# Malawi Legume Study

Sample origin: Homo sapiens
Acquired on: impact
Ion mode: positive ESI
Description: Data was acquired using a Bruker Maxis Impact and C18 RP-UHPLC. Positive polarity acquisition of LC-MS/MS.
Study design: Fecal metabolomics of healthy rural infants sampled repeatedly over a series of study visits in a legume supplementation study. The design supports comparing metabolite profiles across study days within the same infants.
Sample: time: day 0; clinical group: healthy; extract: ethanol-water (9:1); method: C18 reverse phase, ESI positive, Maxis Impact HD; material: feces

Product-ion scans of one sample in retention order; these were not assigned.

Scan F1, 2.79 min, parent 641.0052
240.1136 <789> 242.1509 <841> 325.0167 <789> 339.9821 <815> 341.8288 <841> 403.9352 <868> 434.8892 <841> 455.7210 <841>
547.2034 <999> 602.0146 <894>

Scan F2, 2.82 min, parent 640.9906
343.0717 <482> 381.1381 <505> 409.4574 <494> 426.1021 <400> 460.8800 <482> 512.0684 <458> 562.9673 <576> 602.0234 <999>
608.7791 <364> 622.0204 <634>

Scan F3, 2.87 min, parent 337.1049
83.0857 <75> 102.0574 <75> 138.0915 <87> 169.0747 <75> 174.0867 <73> 214.1207 <87> 245.1219 <73> 253.0719 <124>
331.2096 <87> 337.1056 <999>

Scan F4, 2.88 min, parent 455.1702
99.9875 <54> 164.0763 <133> 170.1929 <58> 191.0798 <51> 228.0764 <64> 270.1074 <52> 272.0799 <64> 314.0857 <156>
332.0976 <999> 409.1759 <51>

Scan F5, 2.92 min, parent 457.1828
164.0727 <64> 200.0894 <51> 203.0848 <59> 228.0779 <92> 271.0890 <60> 314.0939 <168> 332.0992 <999> 333.1003 <171>
334.1060 <73> 457.1885 <132>

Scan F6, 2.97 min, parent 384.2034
183.0103 <138> 247.9370 <113> 260.1280 <999> 261.1404 <160> 331.2103 <213> 343.9604 <113> 363.1520 <122> 377.1855 <147>
382.0053 <132> 384.2052 <307>

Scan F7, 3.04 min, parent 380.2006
103.9850 <97> 124.0768 <319> 180.1024 <999> 260.1268 <87> 298.9288 <97> 303.1663 <639> 304.1888 <112> 321.1175 <126>
326.7946 <83> 329.2040 <114>

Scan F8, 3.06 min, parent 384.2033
89.0588 <98> 198.0964 <110> 201.1114 <131> 253.1429 <100> 260.1284 <999> 261.1338 <234> 303.1907 <86> 338.9474 <95>
360.2509 <148> 384.2006 <610>

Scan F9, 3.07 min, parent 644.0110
173.1329 <81> 227.1714 <87> 276.0902 <63> 368.8729 <67> 492.9447 <63> 573.1655 <75> 574.7993 <57> 602.0297 <179>
641.0136 <179> 644.0125 <999>

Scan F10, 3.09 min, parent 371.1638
155.1061 <21> 241.0982 <24> 328.9904 <23> 338.0184 <23> 348.7422 <41> 349.0125 <32> 358.0047 <46> 360.0087 <49>
369.1502 <26> 371.1602 <999>

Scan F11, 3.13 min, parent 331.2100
118.9166 <118> 145.0443 <104> 229.1926 <104> 230.1046 <111> 245.0557 <131> 275.6925 <91> 278.1473 <140> 303.1876 <104>
329.1968 <180> 331.2124 <999>

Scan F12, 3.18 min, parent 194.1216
118.0006 <81> 135.0437 <338> 141.9833 <84> 194.1186 <999>

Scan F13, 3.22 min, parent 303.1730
124.0746 <164> 135.0543 <98> 173.0400 <107> 180.1031 <999> 181.1047 <230> 193.1104 <107> 282.0136 <92> 289.0623 <124>
292.9124 <92> 303.1703 <187>

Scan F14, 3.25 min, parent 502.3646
128.0631 <115> 206.9049 <73> 321.3142 <71> 342.0744 <65> 448.3529 <88> 449.3379 <77> 466.3446 <153> 484.3618 <90>
490.4927 <69> 502.3662 <999>

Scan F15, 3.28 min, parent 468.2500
211.1215 <127> 224.0988 <98> 226.1385 <94> 271.1459 <106> 285.1667 <200> 286.1635 <114> 343.1672 <188> 344.1764 <999>
345.1828 <200> 468.2467 <966>

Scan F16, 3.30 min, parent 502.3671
146.0940 <40> 430.3255 <90> 448.3327 <157> 449.3315 <80> 466.3468 <163> 467.3529 <76> 484.3512 <186> 485.3638 <65>
486.3694 <41> 502.3649 <999>

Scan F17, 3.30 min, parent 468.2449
75.9140 <211> 211.1237 <125> 212.1313 <114> 285.1613 <441> 286.1648 <118> 329.1431 <103> 343.1649 <169> 344.1754 <999>
345.1743 <273> 468.2467 <859>

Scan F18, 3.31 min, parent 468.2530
211.1225 <172> 212.1311 <89> 226.1537 <73> 269.1312 <94> 285.1584 <128> 343.1630 <330> 344.1741 <999> 345.1802 <166>
466.2313 <135> 468.2486 <659>

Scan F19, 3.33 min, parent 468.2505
211.1211 <103> 212.1237 <90> 225.1427 <90> 285.1579 <108> 318.1830 <82> 343.1653 <139> 344.1702 <863> 345.1756 <225>
346.1648 <69> 468.2500 <999>

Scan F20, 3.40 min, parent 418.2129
130.0700 <87> 219.0940 <129> 233.1093 <94> 234.1140 <96> 235.1258 <112> 249.1373 <119> 294.1367 <778> 295.1417 <128>
416.3104 <133> 418.2150 <999>

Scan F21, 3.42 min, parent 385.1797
84.0829 <105> 197.0737 <102> 255.1173 <95> 255.8580 <92> 265.1015 <92> 333.1682 <99> 355.0050 <95> 370.1213 <95>
374.4041 <105> 385.1798 <999>

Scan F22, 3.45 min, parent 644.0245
307.0823 <565> 388.0259 <565> 415.9104 <622> 445.5132 <622> 473.0044 <528> 504.6826 <528> 526.2968 <528> 572.0421 <546>
602.0261 <942> 640.9993 <999>

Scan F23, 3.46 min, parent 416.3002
120.0836 <128> 124.0778 <85> 133.1008 <93> 235.1227 <121> 249.1369 <180> 279.1142 <95> 294.1363 <887> 332.9674 <90>
372.1562 <100> 416.3000 <999>

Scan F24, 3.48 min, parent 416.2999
121.1016 <73> 144.1008 <120> 153.0917 <66> 294.1393 <356> 295.1400 <79> 310.9199 <75> 331.2211 <91> 346.9431 <75>
360.2390 <79> 416.3018 <999>

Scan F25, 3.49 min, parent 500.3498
157.0975 <86> 196.1445 <177> 226.1163 <86> 401.2127 <91> 405.6822 <91> 457.4880 <118> 464.3097 <91> 468.1099 <91>
482.3475 <128> 500.3456 <999>

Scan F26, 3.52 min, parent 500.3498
139.0747 <99> 140.0703 <338> 141.0731 <91> 189.0157 <99> 227.1641 <105> 303.1752 <114> 482.1953 <131> 482.3346 <264>
484.3523 <116> 500.3505 <999>

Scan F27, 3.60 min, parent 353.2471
105.0707 <153> 121.1067 <139> 142.0830 <130> 145.0993 <153> 179.0860 <133> 211.1480 <212> 223.1503 <127> 253.1988 <174>
335.2383 <141> 353.2495 <999>

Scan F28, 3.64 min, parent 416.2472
85.0260 <107> 292.0493 <110> 292.1190 <149> 294.1350 <214> 323.0754 <110> 339.1605 <240> 343.1283 <110> 361.0605 <114>
389.3465 <117> 416.2465 <999>

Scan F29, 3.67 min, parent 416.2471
236.1168 <99> 237.1963 <78> 274.1758 <78> 285.1884 <76> 291.1707 <84> 292.1141 <97> 294.1378 <118> 343.1698 <71>
397.3120 <78> 416.2493 <999>

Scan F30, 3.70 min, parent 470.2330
143.0848 <142> 213.1009 <192> 344.1739 <169> 345.1436 <999> 346.1483 <446> 347.1603 <152> 399.6847 <162> 467.3410 <142>
468.2606 <165> 470.2285 <159>

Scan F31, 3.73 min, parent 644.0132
99.0458 <79> 256.1337 <75> 513.1575 <71> 519.1855 <77> 522.0923 <81> 576.2488 <73> 577.3570 <107> 621.9853 <88>
640.9933 <103> 644.0085 <999>

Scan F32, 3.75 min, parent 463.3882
136.0805 <104> 241.0779 <116> 290.1312 <159> 320.0898 <218> 321.2539 <104> 427.3599 <159> 429.3104 <132> 445.3692 <230>
446.3567 <245> 463.3903 <999>

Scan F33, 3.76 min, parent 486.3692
112.0857 <40> 299.2259 <22> 400.9110 <23> 450.2643 <22> 450.3502 <64> 465.7096 <28> 468.3618 <93> 484.3143 <29>
484.4821 <27> 486.3697 <999>

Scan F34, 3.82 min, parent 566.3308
215.1794 <41> 410.3551 <33> 432.3448 <35> 450.3529 <277> 451.3491 <98> 468.3613 <999> 469.3666 <267> 486.3675 <814>
487.3713 <188> 566.3264 <46>

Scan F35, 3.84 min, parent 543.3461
410.3430 <202> 411.3499 <63> 427.3712 <239> 428.3730 <99> 429.3544 <75> 445.3777 <999> 446.3841 <250> 447.2754 <83>
463.3852 <136> 464.3911 <69>

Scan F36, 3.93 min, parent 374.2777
145.1019 <50> 159.1174 <54> 171.1174 <38> 213.1644 <79> 247.1703 <44> 337.2513 <45> 355.2639 <999> 356.2670 <273>
357.2698 <38> 374.2772 <61>

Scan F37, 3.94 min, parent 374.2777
145.1009 <59> 159.1177 <58> 213.1637 <83> 245.1540 <40> 247.1691 <57> 337.2518 <49> 355.2634 <999> 356.2667 <304>
357.2707 <41> 374.2757 <86>

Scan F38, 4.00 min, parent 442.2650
79.0548 <98> 111.0287 <78> 119.0849 <118> 129.0737 <91> 133.1017 <107> 166.0873 <89> 187.1475 <85> 263.0991 <89>
352.0924 <116> 442.2608 <999>

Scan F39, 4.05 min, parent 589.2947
343.1651 <999> 344.1714 <136> 346.1926 <170> 406.2188 <157> 464.2159 <242> 465.2256 <207> 466.2270 <206> 527.1995 <245>
587.2969 <156> 589.3028 <858>

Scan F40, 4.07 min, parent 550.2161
393.2090 <222> 411.2185 <929> 412.2223 <272> 429.2349 <548> 491.1788 <275> 509.1925 <229> 527.1970 <999> 528.2040 <212>
546.1982 <249> 547.3558 <292>

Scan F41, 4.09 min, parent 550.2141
393.2094 <308> 394.2155 <161> 411.2247 <810> 412.2292 <161> 429.2331 <431> 491.1847 <169> 509.1874 <194> 527.1967 <999>
528.2081 <290> 547.2078 <149>

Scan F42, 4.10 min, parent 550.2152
393.2099 <310> 394.2078 <136> 411.2177 <369> 412.2259 <149> 429.2327 <270> 491.1692 <202> 527.1971 <999> 528.2008 <242>
545.2094 <414> 547.3563 <160>

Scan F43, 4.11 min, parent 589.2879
343.1680 <999> 344.1696 <210> 393.2166 <199> 411.2220 <356> 429.2334 <352> 464.2204 <234> 465.2289 <181> 466.2317 <252>
527.1973 <337> 545.2040 <219>

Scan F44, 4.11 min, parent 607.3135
148.0758 <269> 166.0864 <780> 180.1019 <177> 291.1719 <999> 292.1749 <205> 303.1702 <443> 357.1453 <120> 571.2495 <138>
605.3071 <124> 607.3080 <843>

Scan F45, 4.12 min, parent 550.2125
393.2074 <375> 411.2223 <952> 429.2347 <341> 430.2327 <293> 452.3601 <511> 509.1834 <211> 527.2021 <999> 528.2017 <300>
529.1932 <240> 545.2059 <356>

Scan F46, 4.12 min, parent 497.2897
147.1193 <145> 215.1817 <134> 227.1803 <129> 253.1947 <256> 255.2136 <145> 281.2267 <237> 355.2609 <160> 381.3127 <537>
399.3263 <999> 417.3359 <718>

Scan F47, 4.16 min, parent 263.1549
105.0704 <191> 107.0893 <211> 146.1074 <141> 206.1137 <248> 224.1229 <999> 225.1343 <164> 233.1290 <513> 242.1364 <137>
245.1376 <198> 263.1575 <181>

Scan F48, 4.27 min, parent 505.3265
103.0361 <73> 163.1180 <83> 253.1661 <121> 292.1688 <69> 344.1481 <80> 443.3109 <163> 451.2623 <69> 469.3220 <76>
488.2813 <73> 505.3221 <999>

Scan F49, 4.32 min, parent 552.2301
395.2250 <134> 413.2365 <484> 414.2505 <94> 431.2435 <126> 493.1998 <245> 511.2042 <400> 527.1948 <101> 529.2151 <999>
530.2239 <311> 531.2084 <124>

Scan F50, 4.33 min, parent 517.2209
142.9386 <999> 162.1137 <102> 177.0936 <85> 303.1428 <85> 434.1443 <85> 457.1248 <87> 496.7326 <95> 515.2798 <80>
515.3487 <92> 517.2217 <420>

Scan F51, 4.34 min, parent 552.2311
395.2279 <249> 413.2369 <450> 414.2350 <102> 431.2473 <313> 493.1972 <132> 494.1947 <105> 511.2035 <305> 529.2148 <999>
530.2176 <246> 531.2170 <97>

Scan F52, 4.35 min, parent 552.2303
395.2296 <240> 413.2363 <471> 414.2415 <119> 431.2484 <247> 493.1923 <291> 511.2027 <320> 512.2092 <131> 529.2144 <999>
530.2200 <343> 531.2175 <84>

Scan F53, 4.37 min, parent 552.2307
395.2271 <136> 413.2360 <519> 414.2420 <114> 431.2479 <175> 493.1924 <220> 511.2052 <417> 512.2068 <139> 529.2147 <999>
530.2177 <302> 531.2261 <79>

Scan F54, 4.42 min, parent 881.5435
161.1334 <87> 337.2556 <66> 355.2643 <960> 356.2670 <188> 357.2774 <76> 373.2734 <999> 374.2782 <228> 391.2866 <102>
409.2940 <480> 410.3034 <90>

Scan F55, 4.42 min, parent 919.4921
411.2225 <145> 429.2278 <209> 447.2449 <409> 448.2437 <180> 465.2534 <335> 545.2108 <517> 563.2234 <937> 564.2328 <292>
683.3663 <228> 919.4886 <999>

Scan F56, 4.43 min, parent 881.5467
355.2620 <597> 356.2697 <263> 373.2748 <967> 374.2711 <197> 385.3117 <999> 386.3134 <462> 403.3174 <533> 405.3253 <163>
409.2962 <724> 878.6680 <197>

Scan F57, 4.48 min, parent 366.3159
95.0599 <353> 112.0852 <216> 123.1262 <102> 174.0709 <108> 203.0444 <94> 278.1710 <88> 348.3029 <248> 349.3054 <114>
356.1353 <88> 366.3107 <999>

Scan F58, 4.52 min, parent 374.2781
145.1016 <57> 159.1176 <55> 213.1642 <59> 239.1798 <98> 245.1537 <71> 254.2035 <64> 337.2534 <60> 355.2641 <999>
356.2674 <287> 374.2783 <91>

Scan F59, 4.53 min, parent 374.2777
145.1012 <52> 159.1177 <54> 213.1645 <58> 239.1803 <91> 245.1542 <79> 254.2036 <62> 337.2531 <58> 355.2639 <999>
356.2670 <305> 374.2785 <96>

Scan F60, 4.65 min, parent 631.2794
240.0507 <103> 303.1646 <103> 329.1194 <157> 345.1451 <117> 347.1279 <406> 359.1214 <135> 365.1385 <493> 401.1367 <158>
508.2093 <145> 631.2771 <999>

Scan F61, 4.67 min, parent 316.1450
124.0742 <108> 149.0562 <108> 166.0887 <143> 180.1015 <999> 196.0650 <76> 204.0337 <172> 222.0439 <280> 240.0551 <285>
241.0589 <83> 303.1733 <288>

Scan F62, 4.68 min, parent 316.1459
168.0353 <104> 178.0617 <93> 180.1022 <999> 181.1036 <185> 196.0650 <148> 222.0426 <248> 240.0596 <150> 242.0732 <74>
258.0676 <76> 303.1739 <278>

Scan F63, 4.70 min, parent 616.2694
202.0853 <344> 243.9442 <294> 245.9362 <459> 313.1522 <956> 325.1536 <380> 326.1538 <252> 393.9716 <414> 413.2339 <685>
493.1884 <302> 511.2061 <999>

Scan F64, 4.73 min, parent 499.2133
95.0559 <105> 101.0978 <102> 142.9378 <999> 166.0881 <108> 321.2710 <102> 331.2094 <102> 464.3033 <123> 496.3305 <144>
497.3203 <335> 499.2122 <245>

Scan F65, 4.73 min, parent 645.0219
205.1031 <619> 234.0635 <699> 281.0036 <659> 451.6632 <799> 477.2162 <659> 517.0154 <799> 522.1548 <619> 533.1821 <840>
552.2269 <679> 643.3799 <999>

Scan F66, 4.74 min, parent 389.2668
95.0616 <518> 112.0860 <673> 324.6590 <163> 352.9760 <147> 355.2578 <379> 357.9777 <200> 374.3192 <742> 386.2791 <257>
387.2946 <991> 389.2710 <999>

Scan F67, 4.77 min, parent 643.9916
119.9959 <768> 230.9076 <845> 357.0832 <845> 383.2994 <999> 491.2030 <973> 504.9493 <768> 523.2584 <820> 554.9161 <820>
641.0098 <871> 641.5061 <845>

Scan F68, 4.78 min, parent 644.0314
232.9717 <600> 259.9562 <739> 358.2645 <699> 375.3878 <699> 400.8528 <679> 402.0841 <660> 461.0024 <699> 640.3262 <699>
641.0117 <999> 641.4789 <679>

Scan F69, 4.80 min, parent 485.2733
162.1105 <999> 163.1119 <83> 165.1283 <59> 189.1620 <59> 426.1949 <161> 465.2960 <61> 473.2311 <55> 482.3525 <55>
483.2505 <124> 485.2663 <467>

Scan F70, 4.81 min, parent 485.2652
85.0306 <74> 162.0822 <36> 162.1128 <999> 324.1673 <45> 413.3036 <60> 426.1917 <41> 431.3050 <42> 443.3162 <42>
449.3274 <35> 485.2683 <168>

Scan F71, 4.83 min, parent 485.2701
154.9772 <60> 162.1121 <999> 163.1169 <61> 343.1797 <46> 426.2076 <77> 427.1990 <57> 447.2292 <61> 451.4682 <68>
471.3195 <47> 485.2704 <328>

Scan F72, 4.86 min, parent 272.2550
96.0844 <70> 186.9187 <70> 187.1448 <83> 224.2343 <138> 240.0747 <70> 240.2357 <88> 247.0193 <79> 254.2494 <999>
255.2012 <79> 255.2515 <112>

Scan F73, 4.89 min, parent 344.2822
85.0274 <765> 103.0502 <69> 105.0043 <66> 124.0800 <69> 163.0692 <117> 226.9507 <71> 278.0657 <86> 307.2792 <84>
325.1284 <77> 344.2808 <999>

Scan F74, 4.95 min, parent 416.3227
131.0446 <929> 229.2109 <720> 253.0707 <999> 267.1351 <929> 316.0602 <743> 365.9963 <952> 373.1100 <766> 381.3161 <883>
414.2997 <766> 414.3280 <743>

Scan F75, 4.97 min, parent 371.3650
159.1214 <260> 205.2473 <280> 229.9255 <273> 247.9258 <280> 280.9861 <253> 337.2885 <240> 339.0039 <240> 355.2619 <426>
369.3017 <366> 371.3702 <999>

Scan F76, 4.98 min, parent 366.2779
85.0273 <290> 110.0679 <146> 119.0871 <108> 156.0418 <120> 156.0756 <226> 157.0510 <138> 196.0288 <105> 278.0574 <114>
321.2333 <117> 366.2772 <999>

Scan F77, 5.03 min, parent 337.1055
80.9465 <75> 126.0228 <259> 194.0360 <75> 246.0699 <86> 267.2697 <81> 268.9347 <78> 316.6577 <109> 331.2175 <147>
335.3169 <128> 337.1049 <999>

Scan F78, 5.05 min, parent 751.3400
260.0579 <102> 334.3267 <144> 337.2361 <116> 357.2915 <91> 410.2405 <89> 437.1927 <999> 438.1919 <163> 441.9350 <94>
618.9357 <94> 635.0052 <94>

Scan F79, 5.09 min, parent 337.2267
126.0227 <588> 131.8461 <294> 176.0119 <329> 180.1017 <294> 198.9248 <388> 314.2122 <306> 329.1690 <376> 331.2145 <999>
335.2257 <411> 335.3147 <517>

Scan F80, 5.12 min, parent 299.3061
123.1199 <324> 151.0296 <342> 219.1118 <298> 220.2208 <324> 226.1278 <289> 259.1275 <473> 280.2642 <999> 281.2609 <351>
282.2783 <701> 283.2847 <298>

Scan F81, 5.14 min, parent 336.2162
109.0962 <999> 187.0064 <802> 211.2127 <484> 284.2867 <636> 290.9683 <500> 305.3318 <500> 310.9065 <817> 319.2272 <454>
334.2837 <469> 334.3242 <696>

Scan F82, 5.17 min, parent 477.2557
165.0918 <59> 395.2323 <77> 413.2372 <294> 431.2487 <352> 432.2497 <116> 449.2568 <999> 450.2629 <409> 451.2700 <62>
467.2703 <228> 477.2519 <67>

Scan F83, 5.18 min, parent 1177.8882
357.2794 <999> 358.2835 <247> 375.2892 <73> 785.5920 <312> 786.5965 <159> 787.5965 <39>

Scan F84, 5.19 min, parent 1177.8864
339.2719 <34> 357.2791 <999> 358.2826 <196> 375.2901 <69> 785.5945 <309> 786.6001 <180> 787.5938 <54>

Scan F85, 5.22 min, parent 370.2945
85.0243 <480> 86.0280 <113> 136.0686 <133> 191.1653 <133> 215.1781 <157> 225.1076 <122> 268.2641 <136> 269.2660 <145>
349.1293 <119> 370.2973 <999>

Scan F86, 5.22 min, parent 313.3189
86.0970 <107> 105.0284 <84> 149.0637 <230> 150.0639 <198> 204.9317 <110> 214.9148 <104> 225.1305 <156> 239.0947 <91>
296.3002 <195> 313.3218 <999>

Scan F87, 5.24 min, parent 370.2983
85.0281 <999> 132.0100 <259> 138.9871 <202> 144.1040 <316> 176.1343 <202> 271.9360 <248> 297.3521 <243> 307.1689 <222>
351.3030 <238> 368.2811 <207>

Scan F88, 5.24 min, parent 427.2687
85.0270 <100> 85.0991 <95> 254.2444 <145> 285.1869 <72> 285.2442 <999> 286.2475 <289> 365.2054 <122> 383.7396 <70>
408.2549 <174> 427.2744 <117>

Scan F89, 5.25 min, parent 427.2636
109.1022 <79> 254.2449 <76> 255.9707 <69> 285.2026 <83> 285.2423 <999> 286.2463 <110> 365.2094 <73> 366.2142 <73>
408.2563 <180> 409.2644 <88>

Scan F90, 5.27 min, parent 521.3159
184.0751 <67> 455.2846 <93> 457.2981 <174> 459.3445 <297> 475.3142 <229> 476.3105 <151> 493.3223 <122> 495.1880 <73>
503.3081 <73> 521.3159 <999>

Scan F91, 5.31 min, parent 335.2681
119.0479 <47> 134.9284 <51> 188.0411 <51> 252.9626 <83> 255.2656 <59> 264.2675 <54> 281.1483 <65> 331.2240 <72>
333.1993 <62> 335.2697 <999>

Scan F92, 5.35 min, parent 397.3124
81.0696 <386> 85.0264 <535> 93.0778 <244> 147.1188 <238> 161.1326 <351> 162.1122 <303> 176.9957 <244> 374.8720 <262>
395.2961 <470> 397.3161 <999>

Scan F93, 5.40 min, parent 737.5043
181.1373 <65> 185.0859 <59> 262.0275 <57> 270.1098 <61> 299.2596 <74> 428.2828 <59> 437.1973 <63> 556.7363 <70>
735.3275 <55> 737.5037 <999>

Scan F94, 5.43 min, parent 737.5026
144.0694 <46> 149.1050 <32> 216.9942 <37> 227.9832 <51> 283.1103 <36> 285.2859 <37> 445.0208 <44> 675.1801 <39>
691.8090 <39> 737.4999 <999>

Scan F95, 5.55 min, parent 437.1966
169.0444 <41> 225.2226 <57> 299.2050 <43> 299.2587 <999> 300.2618 <92> 379.2225 <75> 422.2695 <120> 434.3345 <47>
435.1895 <49> 437.2013 <175>

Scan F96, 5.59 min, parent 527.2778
106.0503 <98> 142.9374 <999> 144.9195 <93> 154.9462 <98> 160.9503 <153> 184.0758 <84> 341.3080 <241> 400.7392 <121>
475.0452 <96> 527.2828 <135>

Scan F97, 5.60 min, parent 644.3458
136.9215 <308> 154.9324 <173> 190.9532 <379> 213.9696 <301> 539.2730 <999> 540.2759 <235> 541.2724 <159> 557.2827 <609>
558.2891 <235> 616.3247 <162>

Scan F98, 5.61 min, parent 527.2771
104.1100 <117> 140.0652 <96> 142.9387 <999> 172.9531 <121> 184.0753 <134> 216.8355 <81> 341.3045 <161> 524.3660 <111>
525.3690 <138> 527.2728 <152>

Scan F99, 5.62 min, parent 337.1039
209.1347 <74> 254.7638 <81> 261.1169 <81> 265.2066 <86> 313.2006 <74> 331.2137 <96> 333.0244 <84> 335.0557 <101>
335.3088 <84> 337.1070 <999>

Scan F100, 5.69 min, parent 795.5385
178.9883 <50> 311.0192 <51> 458.2426 <43> 491.1590 <41> 538.5216 <53> 583.8463 <68> 606.0602 <46> 641.8067 <43>
748.9949 <41> 795.5428 <999>

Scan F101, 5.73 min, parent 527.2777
142.9385 <999> 155.0149 <93> 160.9491 <134> 184.0798 <70> 241.2036 <54> 294.0974 <55> 341.3056 <109> 342.3048 <118>
524.3599 <73> 527.2806 <113>

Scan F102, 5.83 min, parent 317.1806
130.9999 <132> 147.0325 <103> 149.0133 <77> 149.0620 <65> 156.0368 <166> 184.0494 <999> 185.0470 <67> 271.1619 <123>
298.3136 <140> 317.1789 <147>

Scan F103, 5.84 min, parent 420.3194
85.0027 <66> 98.0677 <70> 110.0694 <145> 118.0869 <57> 152.9999 <62> 156.0771 <790> 401.2061 <70> 418.3216 <62>
418.3831 <100> 420.3254 <999>

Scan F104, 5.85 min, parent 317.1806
131.0026 <60> 147.0337 <139> 149.0096 <54> 156.0357 <136> 167.0226 <82> 184.0506 <999> 271.1575 <82> 280.1555 <89>
298.3124 <70> 317.1777 <52>

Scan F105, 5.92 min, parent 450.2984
155.0100 <87> 173.0217 <86> 278.2851 <335> 282.2896 <82> 296.2958 <168> 313.2731 <807> 376.2635 <73> 436.2795 <114>
448.2544 <68> 450.3002 <999>

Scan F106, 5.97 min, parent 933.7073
261.0999 <74> 319.1959 <81> 337.2059 <514> 338.2071 <79> 343.2188 <76> 355.2157 <918> 356.2202 <191> 635.4561 <999>
636.4600 <387> 637.4624 <91>

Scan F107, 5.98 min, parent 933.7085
261.1014 <70> 309.2312 <80> 337.2092 <395> 338.2102 <100> 355.2153 <810> 356.2184 <184> 635.4553 <999> 636.4572 <405>
637.4619 <146> 645.4290 <90>

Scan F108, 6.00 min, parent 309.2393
129.0887 <56> 135.1176 <63> 233.2282 <83> 251.2381 <140> 266.1406 <63> 281.1437 <59> 296.1505 <56> 298.6907 <74>
307.2238 <97> 309.2392 <999>

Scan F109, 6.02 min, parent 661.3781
323.8499 <30> 339.1771 <35> 460.9763 <20> 527.2969 <19> 539.2245 <20> 544.2535 <19> 630.1225 <19> 658.3572 <43>
658.8526 <26> 661.3762 <999>

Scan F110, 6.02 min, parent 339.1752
140.0208 <52> 170.9952 <71> 195.1251 <76> 201.1666 <52> 228.0583 <185> 239.2378 <87> 324.3181 <70> 337.1092 <454>
337.2884 <63> 339.1746 <999>

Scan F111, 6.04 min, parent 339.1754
86.0979 <166> 162.0359 <83> 181.0457 <85> 195.1346 <67> 216.1374 <75> 324.3193 <91> 337.1037 <476> 337.2057 <127>
337.3282 <69> 339.1752 <999>

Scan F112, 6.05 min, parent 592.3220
180.1019 <397> 184.0723 <42> 273.1642 <67> 299.1383 <255> 300.1448 <57> 301.1552 <999> 302.1583 <201> 303.1711 <433>
466.2277 <61> 592.3282 <62>

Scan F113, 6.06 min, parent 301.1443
228.9743 <103> 234.9615 <73> 245.2371 <76> 256.2129 <81> 260.0905 <98> 270.2801 <111> 276.1451 <92> 282.2888 <100>
282.3246 <95> 301.1414 <999>

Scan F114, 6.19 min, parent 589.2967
180.1029 <417> 299.1394 <999> 300.1382 <181> 301.1534 <739> 302.1593 <133> 303.1737 <274> 343.1693 <91> 464.2217 <276>
466.2279 <116> 589.3033 <110>

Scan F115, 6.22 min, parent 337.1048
80.9489 <92> 95.0856 <100> 156.0669 <86> 191.1026 <95> 252.1260 <95> 264.2447 <92> 319.2766 <92> 329.1483 <100>
329.1943 <95> 337.1032 <999>

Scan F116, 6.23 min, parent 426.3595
85.0278 <370> 189.0968 <48> 285.1858 <55> 358.2303 <68> 365.2734 <57> 387.2189 <82> 406.2187 <58> 424.2935 <71>
424.3438 <999> 426.3601 <895>

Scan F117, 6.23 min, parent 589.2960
180.1011 <514> 225.0986 <102> 299.1376 <999> 300.1387 <213> 301.1572 <573> 302.1591 <150> 303.1666 <474> 304.1717 <122>
343.1668 <93> 589.3035 <126>

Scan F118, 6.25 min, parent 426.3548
85.0277 <505> 144.0994 <69> 217.0881 <64> 303.1768 <214> 349.9196 <52> 367.2744 <75> 387.2001 <116> 405.1930 <73>
424.3456 <691> 426.3583 <999>
